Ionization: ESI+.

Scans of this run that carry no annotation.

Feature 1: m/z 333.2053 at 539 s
333.2052: 1000
315.1947: 462
315.1577: 285
171.1162: 248
159.1164: 253
145.1007: 255
133.1009: 259
119.0852: 248
107.0854: 284
105.0697: 246

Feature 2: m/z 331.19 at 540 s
331.1887: 1000
313.1789: 223
285.1837: 141
271.1689: 101
171.1165: 108
157.1008: 101
145.1014: 96
107.0854: 112
105.0698: 108
93.0697: 106

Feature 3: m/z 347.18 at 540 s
347.1832: 1000
329.2106: 213
329.1734: 379
311.1620: 257
301.1785: 279
283.1684: 263
269.1530: 217
121.1012: 241
107.0854: 257
81.0699: 214

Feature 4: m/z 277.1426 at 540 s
277.1429: 528
259.1325: 731
241.1220: 334
231.1376: 1000
217.1221: 354
215.1064: 209
203.1062: 269
189.1271: 218
189.0907: 302
165.0908: 262

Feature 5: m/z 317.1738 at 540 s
317.1733: 1000
299.1632: 257
271.1689: 187
257.1530: 146
197.1321: 128
183.1162: 123
159.1169: 128
145.1012: 132
119.0852: 162
95.0855: 124

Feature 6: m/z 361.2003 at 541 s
361.1987: 1000
343.1888: 296
159.1168: 196
157.1005: 209
145.1011: 237
121.1009: 224
119.0853: 222
107.0852: 233
93.0697: 203
81.0699: 198

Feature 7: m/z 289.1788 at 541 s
289.1790: 1000
271.1686: 538
243.1740: 189
229.1581: 202
229.1220: 169
187.1110: 197
171.1167: 174
151.0749: 200
145.1012: 154
119.0856: 161

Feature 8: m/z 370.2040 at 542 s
370.2073: 642
335.1838: 904
321.1686: 1000
303.1584: 559
296.3304: 640
289.1796: 502
285.1484: 965
194.0839: 534
176.0737: 636
95.0855: 607

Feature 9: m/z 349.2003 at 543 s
349.1992: 1000
331.1895: 565
285.1838: 382
271.1686: 371
159.1164: 370
157.1008: 388
133.1011: 363
119.0853: 370
107.0854: 458
95.0853: 401

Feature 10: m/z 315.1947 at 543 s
315.1939: 1000
297.1836: 977
269.1885: 132
269.1551: 110
251.1785: 175
241.0958: 152
159.1167: 175
157.1009: 119
135.0802: 180
119.0852: 149

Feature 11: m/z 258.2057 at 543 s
226.1799: 1000
181.1583: 96
180.1743: 232
173.1322: 80
163.1479: 219
121.1009: 80
107.0853: 90
95.0854: 90
83.0855: 80
81.0699: 102

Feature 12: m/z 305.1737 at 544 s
305.1732: 1000
287.1636: 565
259.1685: 329
245.1532: 475
227.1427: 271
171.1164: 298
159.1166: 262
157.1010: 288
119.0855: 275
109.0646: 327

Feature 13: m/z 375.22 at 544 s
375.2147: 1000
357.2056: 222
133.1012: 182
119.0854: 182
109.1009: 166
109.0647: 176
107.0854: 259
95.0855: 195
93.0699: 171
81.0700: 187

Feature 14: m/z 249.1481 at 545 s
249.1481: 1000
231.1379: 380
217.1220: 549
189.1271: 610
189.0907: 399
175.1115: 424
171.1165: 354
161.0958: 437
133.1011: 385
119.0854: 354

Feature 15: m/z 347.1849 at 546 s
347.1841: 1000
329.1739: 284
315.1579: 235
311.1628: 182
301.1792: 292
283.1689: 340
255.1737: 285
183.1166: 192
159.1168: 201
133.1010: 211

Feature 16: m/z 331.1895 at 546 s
331.1890: 1000
313.1790: 502
285.1841: 310
271.1689: 299
171.1165: 220
157.1011: 175
133.1009: 184
119.0853: 170
107.0855: 183
95.0853: 161

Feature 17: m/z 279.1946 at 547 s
279.1945: 134
261.1485: 121
247.1688: 1000
219.1376: 113
205.1585: 165
205.1220: 132
201.1635: 245
191.1062: 157
159.1166: 309
145.1009: 300

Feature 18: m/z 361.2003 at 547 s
361.1990: 1000
343.1902: 289
329.1729: 227
283.1683: 174
155.1060: 186
145.1009: 180
109.0645: 186
107.0854: 198
105.0699: 196
81.0698: 207

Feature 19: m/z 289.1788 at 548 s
289.1788: 1000
271.1687: 540
229.1583: 203
229.1218: 178
187.1116: 205
161.0958: 275
151.0751: 276
119.0852: 198
109.0646: 254
105.0696: 193

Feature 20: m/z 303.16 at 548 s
303.1573: 1000
285.1842: 381
285.1479: 308
257.1523: 268
243.1376: 293
157.1009: 217
137.0956: 235
133.1009: 220
109.0645: 213
107.0853: 206

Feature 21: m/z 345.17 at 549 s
345.1666: 1000
327.1951: 283
327.1574: 207
171.1167: 206
157.1011: 195
119.0854: 197
107.0853: 253
105.0698: 209
95.0854: 207
81.0699: 209

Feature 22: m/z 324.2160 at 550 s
307.1888: 43
249.1479: 83
231.1376: 92
205.1221: 56
155.1064: 1000
151.0751: 91
113.0959: 214
109.0647: 62
97.0646: 107
95.0853: 59

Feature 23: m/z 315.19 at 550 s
315.1943: 1000
297.1844: 243
297.1483: 112
269.1893: 117
238.1308: 114
171.1165: 161
157.1008: 111
131.0854: 124
107.0853: 114
95.0854: 112

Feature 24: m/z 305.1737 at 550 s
305.1732: 1000
287.1635: 504
259.1688: 285
245.1532: 372
227.1431: 263
157.1009: 248
145.1012: 245
119.0854: 244
109.1009: 255
109.0646: 522

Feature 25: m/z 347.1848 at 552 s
347.1837: 1000
329.1735: 437
301.1790: 292
159.1166: 296
145.1009: 297
133.1012: 294
119.0855: 335
107.0853: 429
105.0698: 311
95.0854: 344

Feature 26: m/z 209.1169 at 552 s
209.1168: 1000
191.1064: 254
181.1219: 225
163.1115: 150
153.0544: 293
149.0960: 177
125.0595: 190
111.0439: 240
84.9596: 200
83.0491: 135

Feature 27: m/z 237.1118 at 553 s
237.1098: 114
209.1169: 1000
205.1219: 128
195.1012: 296
191.1063: 198
181.1219: 114
177.1271: 117
163.1115: 113
153.0544: 226
111.0439: 206

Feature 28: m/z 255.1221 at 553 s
237.1842: 51
237.1116: 338
209.1169: 1000
191.1065: 97
181.1219: 69
153.0545: 139
121.1011: 56
111.0439: 95
109.1011: 60
95.0854: 49

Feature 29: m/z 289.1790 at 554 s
289.1789: 820
271.1689: 440
243.1744: 171
229.1583: 171
159.1163: 161
151.0752: 1000
133.1010: 177
119.0854: 177
109.0647: 561
107.0854: 168

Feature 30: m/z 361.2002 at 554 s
361.1988: 1000
343.1898: 272
329.1737: 265
283.1682: 159
171.1168: 173
133.1012: 170
127.0389: 163
119.0855: 162
107.0853: 197
105.0700: 167

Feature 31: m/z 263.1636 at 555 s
263.1640: 798
245.1532: 523
217.1586: 408
161.0959: 462
159.1167: 419
157.1009: 444
145.1009: 1000
119.0854: 592
107.0854: 408
105.0697: 411

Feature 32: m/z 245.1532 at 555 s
245.1531: 1000
227.1428: 300
203.1061: 358
199.1479: 296
185.1321: 241
185.0958: 244
171.1168: 244
157.1010: 348
145.1008: 335
143.0855: 250

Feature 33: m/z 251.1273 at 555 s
251.1242: 455
233.1535: 468
209.1165: 592
191.1063: 942
173.0959: 994
145.1010: 740
109.1010: 1000
109.0646: 949
95.0490: 621
93.0698: 500

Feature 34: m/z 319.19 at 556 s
319.1885: 1000
301.1787: 372
287.1634: 195
273.1840: 232
171.1164: 161
159.1163: 156
145.1007: 172
119.0854: 160
107.0854: 204
95.0854: 162

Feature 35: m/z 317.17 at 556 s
317.1727: 1000
299.1996: 212
299.1635: 278
271.1689: 234
257.1535: 178
157.1009: 172
133.1009: 173
119.0852: 216
107.0854: 187
93.0697: 164

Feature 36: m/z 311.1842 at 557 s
293.1756: 86
255.1217: 133
237.1115: 681
219.1370: 91
209.1167: 1000
191.1061: 90
181.0856: 78
153.0544: 91
149.0957: 96
111.0437: 81

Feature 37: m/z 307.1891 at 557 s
307.1889: 1000
289.1791: 761
271.1685: 345
247.1690: 349
159.1168: 346
145.1010: 335
133.1009: 334
119.0853: 392
107.0853: 382
95.0853: 333

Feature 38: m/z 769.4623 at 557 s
769.4628: 1000
751.4584: 39
709.4429: 233
691.4295: 104
673.4215: 32
655.4105: 9
147.0820: 8
107.0859: 8
105.0702: 7
95.0494: 6

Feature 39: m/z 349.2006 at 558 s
349.1991: 1000
331.1891: 541
289.1790: 435
271.1688: 407
189.1270: 492
157.1014: 420
133.1009: 507
107.0854: 820
93.0696: 435
81.0698: 406

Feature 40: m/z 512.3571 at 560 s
512.3579: 1000
494.3471: 704
476.3366: 63
266.2108: 221
241.1424: 77
223.1306: 44
205.1218: 72
177.1270: 42
149.1321: 41
107.0855: 37

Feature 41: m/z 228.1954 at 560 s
193.1586: 312
175.1478: 794
133.1010: 267
119.0852: 195
109.1011: 688
97.1012: 289
95.0854: 1000
93.0697: 158
83.0855: 373
81.0699: 348

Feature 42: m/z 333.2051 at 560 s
333.2055: 1000
315.1946: 371
171.1167: 187
159.1165: 189
145.1009: 202
133.1009: 201
119.0853: 224
107.0852: 223
95.0853: 175
81.0699: 194

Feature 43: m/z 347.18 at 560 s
347.1832: 1000
329.1735: 349
157.1008: 256
145.1011: 256
121.1011: 274
119.0852: 316
107.0852: 343
95.0854: 279
93.0699: 258
81.0699: 237

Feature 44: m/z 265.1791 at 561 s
265.1805: 320
247.1687: 1000
233.1170: 255
229.1582: 501
219.1738: 568
205.1217: 438
187.1116: 301
159.1165: 366
145.1009: 362
107.0853: 240

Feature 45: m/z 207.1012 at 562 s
207.1010: 209
189.0906: 1000
161.0959: 109
149.0957: 40
147.1165: 55
147.0801: 145
133.1010: 81
119.0854: 128
105.0698: 85
91.0541: 46

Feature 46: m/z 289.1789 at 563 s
289.1789: 1000
271.1687: 554
231.1374: 217
229.1578: 283
171.1164: 334
151.0748: 246
149.0595: 246
145.1008: 223
119.0854: 199
109.0646: 200

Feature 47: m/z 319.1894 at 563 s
319.1890: 1000
301.2152: 302
301.1784: 517
273.1842: 309
270.1414: 271
210.1202: 270
178.0942: 304
149.0960: 315
121.1010: 274
107.0853: 266

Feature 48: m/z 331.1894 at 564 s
331.1889: 1000
313.1787: 375
285.1844: 212
271.1683: 194
157.1008: 158
145.1010: 153
133.1010: 169
119.0853: 203
107.0854: 182
95.0855: 169

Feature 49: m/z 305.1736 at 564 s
305.1733: 1000
287.1635: 405
259.1687: 207
245.1532: 297
145.1010: 218
133.1013: 207
121.1010: 241
119.0852: 223
109.0646: 242
107.0854: 249

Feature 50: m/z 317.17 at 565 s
317.1730: 1000
299.1998: 302
299.1632: 381
285.1479: 224
271.1688: 210
257.1535: 217
145.1010: 223
133.1009: 220
119.0853: 245
107.0855: 232

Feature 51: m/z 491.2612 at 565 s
491.2590: 1000
159.1169: 77
133.1006: 72
121.1010: 101
119.0851: 72
109.1010: 98
107.0855: 117
95.0854: 101
95.0488: 72
93.0697: 79

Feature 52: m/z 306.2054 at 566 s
229.1584: 1000
211.1479: 146
187.1115: 222
161.0958: 163
156.1018: 198
126.0912: 185
119.0853: 127
105.0697: 127
95.0490: 133
84.0808: 185

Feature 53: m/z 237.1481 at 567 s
237.1477: 541
219.1377: 956
205.1220: 1000
191.1427: 374
177.1270: 323
173.1320: 278
161.1322: 906
159.1166: 984
133.1009: 273
131.0854: 292

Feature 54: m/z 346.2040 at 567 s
346.2043: 231
329.1745: 63
262.1466: 141
244.1362: 290
218.0843: 71
184.0969: 60
136.0423: 102
134.0268: 1000
111.1167: 365
88.0215: 288

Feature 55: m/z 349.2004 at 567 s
349.1985: 1000
331.1896: 475
317.1730: 354
145.1009: 324
133.1010: 319
119.0854: 413
109.1009: 410
109.0646: 338
107.0853: 715
95.0854: 371

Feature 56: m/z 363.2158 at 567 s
363.2151: 1000
345.2059: 319
331.1898: 333
145.1007: 347
121.1010: 342
109.1009: 348
107.0853: 433
105.0695: 330
95.0855: 326
81.0698: 347

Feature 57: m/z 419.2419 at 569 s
355.2267: 621
202.1152: 1000
201.1116: 907
160.9733: 674
129.0546: 688
121.1010: 569
111.0439: 790
107.0854: 734
95.0854: 538
81.0699: 571

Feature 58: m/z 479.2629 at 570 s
461.2497: 218
443.2402: 237
219.1743: 1000
195.1013: 240
191.1063: 337
135.0801: 274
125.0594: 202
121.0647: 228
105.0698: 218
81.0698: 240

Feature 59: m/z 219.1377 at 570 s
219.1378: 1000
204.1142: 84
201.1270: 83
191.1427: 59
187.1114: 82
177.0909: 101
173.1323: 73
159.1167: 284
145.1010: 90
131.0852: 62

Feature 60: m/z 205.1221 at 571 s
205.1220: 1000
187.1115: 232
177.1271: 78
163.1115: 183
159.1166: 426
147.0802: 136
145.1010: 200
131.0854: 178
119.0854: 86
105.0695: 74
